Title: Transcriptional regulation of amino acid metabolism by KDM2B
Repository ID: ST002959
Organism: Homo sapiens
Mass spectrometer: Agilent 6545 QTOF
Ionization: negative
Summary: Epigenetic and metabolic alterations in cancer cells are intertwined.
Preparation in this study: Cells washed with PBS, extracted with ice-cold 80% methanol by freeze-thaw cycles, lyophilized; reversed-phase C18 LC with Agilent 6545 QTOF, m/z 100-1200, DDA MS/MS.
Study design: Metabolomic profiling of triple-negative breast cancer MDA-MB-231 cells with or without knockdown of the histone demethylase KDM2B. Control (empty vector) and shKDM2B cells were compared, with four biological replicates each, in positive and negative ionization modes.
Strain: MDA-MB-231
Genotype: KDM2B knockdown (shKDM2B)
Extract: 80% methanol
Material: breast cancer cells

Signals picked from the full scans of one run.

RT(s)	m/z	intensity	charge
78	283.954	2.0e5	-
78	188.020	1.8e5	-
78	344.075	1.7e5	-
78	352.784	1.6e5	-
78	281.956	1.6e5	-
78	341.913	1.4e5	-
78	191.019	1.4e5	-
78	245.979	1.3e5	-
78	459.875	1.3e5	-
78	305.935	1.1e5	-
78	116.034	1.1e5	-
78	168.835	1.0e5	-
78	131.034	9.5e4	-
78	519.830	9.4e4	-
78	250.021	9.3e4	-
78	685.008	6.7e4	-
78	365.938	6.6e4	-
78	424.016	5.6e4	-
78	346.073	4.8e4	-
78	539.910	4.0e4	-
78	399.871	4.0e4	-
79	153.867	2.8e5	-
79	201.801	2.7e5	-
79	164.835	2.4e5	-
79	410.742	2.0e5	-
79	283.079	1.4e5	-
79	193.815	1.2e5	-
79	247.976	9.8e4	-
79	468.701	9.3e4	-
79	759.127	8.5e4	-
79	644.990	7.3e4	-
79	296.822	7.1e4	-
79	510.429	6.4e4	-
79	457.829	6.3e4	-
79	376.018	5.2e4	-
79	622.592	4.8e4	-
79	157.862	3.6e4	-
79	229.989	3.5e4	-
80	192.033	3.1e5	-
80	242.985	2.3e5	-
80	384.718	2.3e5	-
80	155.864	1.5e5	-
80	149.044	1.5e5	-
80	522.953	1.2e5	-
80	114.055	1.0e5	-
80	236.989	9.4e4	-
80	458.948	9.1e4	-
80	290.969	8.6e4	-
80	500.636	7.6e4	3
80	528.657	7.3e4	-
80	278.962	6.5e4	-
80	137.891	6.4e4	-
80	369.000	6.0e4	-
80	541.430	4.1e4	-
80	205.035	3.8e4	-
80	436.966	3.8e4	-
80	115.039	3.6e4	-
80	116.927	2.7e5	-
80	234.992	2.4e5	-
80	442.677	1.1e5	-
80	209.023	1.0e5	-
80	296.993	8.5e4	-
80	294.948	8.0e4	-
80	208.028	7.5e4	-
80	480.451	7.3e4	-
80	560.591	6.8e4	-
80	544.936	6.7e4	-
80	602.895	5.1e4	-
80	142.050	4.0e4	-
81	274.105	3.2e5	-
81	360.971	2.7e5	-
81	425.081	1.9e5	-
81	207.836	1.7e5	-
81	134.046	1.6e5	-
81	205.839	1.5e5	-
81	221.059	1.3e5	-
81	502.634	1.1e5	-
81	460.954	9.0e4	-
81	418.929	8.4e4	-
81	470.983	8.2e4	-
81	508.409	7.3e4	-
81	447.063	6.2e4	-
81	566.368	6.2e4	-
81	209.833	4.9e4	-
81	226.949	4.8e4	-
81	354.046	4.6e4	-
81	115.919	4.5e4	-
81	440.680	4.4e4	-
81	308.978	4.3e4	-
81	420.927	4.0e4	-
82	218.873	2.1e5	-
82	278.830	2.1e5	-
82	140.912	2.0e5	-
82	803.928	1.8e5	-
82	805.975	1.8e5	1
82	801.932	1.6e5	1
82	424.977	1.6e5	-
82	444.674	1.3e5	-
82	482.935	1.2e5	-
82	863.932	1.0e5	-
82	380.016	9.6e4	-
82	148.006	8.4e4	-
82	537.387	8.4e4	-
82	644.031	8.3e4	-
82	865.929	7.7e4	-
82	717.017	7.5e4	-
82	568.388	7.1e4	-
82	287.052	6.5e4	-
82	677.047	6.2e4	1
82	484.933	5.8e4	-
82	119.946	5.6e4	-
82	479.428	5.5e4	-
82	283.055	5.1e4	-
82	578.357	4.7e4	-
82	597.366	4.3e4	-
82	923.887	4.3e4	-
82	538.888	4.3e4	-
82	476.888	4.3e4	-
82	332.064	4.0e4	-
82	261.073	3.3e5	-
82	657.037	1.5e5	2
82	280.827	1.3e5	-
82	628.558	1.2e5	-
82	405.033	1.2e5	-
82	656.076	1.1e5	-
82	336.788	1.0e5	-
82	861.887	9.5e4	-
82	409.076	8.4e4	-
82	707.997	8.0e4	-
82	604.059	6.5e4	-
82	338.786	6.3e4	-
82	859.892	6.3e4	-
82	655.070	6.1e4	-
82	638.065	5.9e4	-
82	567.366	5.9e4	-
82	701.989	5.9e4	-
82	688.538	5.8e4	-
82	540.894	5.0e4	-
82	548.378	4.5e4	-
83	418.113	2.0e5	-
83	539.139	1.2e5	-
83	357.105	1.2e5	-
83	288.859	1.1e5	-
83	696.046	1.0e5	1
83	407.031	7.3e4	-
83	201.053	6.5e4	-
83	230.899	6.3e4	-
83	88.003	4.9e4	-
83	428.140	4.5e4	-
83	541.136	3.9e4	-
84	162.977	1.4e5	-
84	130.950	7.6e4	-
84	742.219	5.1e4	-
85	538.031	3.2e5	-
85	189.020	3.2e5	-
85	247.093	2.6e5	-
85	580.166	2.3e5	-
85	158.013	1.4e5	-
85	227.026	1.4e5	-
85	596.990	1.1e5	-
85	326.065	1.1e5	-
85	219.031	1.0e5	-
85	538.532	9.2e4	-
85	665.942	7.5e4	-
85	582.163	7.4e4	-
85	556.498	6.5e4	-
85	803.509	5.7e4	-
85	701.191	5.6e4	-
85	549.168	5.5e4	-
85	552.926	4.5e4	-
85	151.060	4.1e4	-
85	387.114	3.9e4	-
85	90.018	3.7e4	-
85	515.991	3.2e5	-
85	478.487	3.1e5	-
85	627.923	3.1e5	-
85	207.050	2.8e5	-
85	466.470	2.6e5	-
85	691.500	2.6e5	2
85	380.004	2.5e5	-
85	299.037	2.3e5	-
85	702.491	2.1e5	-
85	568.512	2.0e5	-
85	526.973	1.9e5	-
85	529.944	1.8e5	-
85	918.999	1.8e5	-
85	243.027	1.7e5	-
85	233.078	1.6e5	-
85	488.975	1.5e5	-
85	386.017	1.5e5	-
85	573.951	1.4e5	-
85	456.077	1.3e5	-
85	486.982	1.3e5	-
85	476.023	1.1e5	-
85	336.051	1.1e5	-
85	458.013	1.1e5	-
85	391.919	1.0e5	-
85	643.937	1.0e5	-
85	211.000	1.0e5	-
85	420.023	9.7e4	-
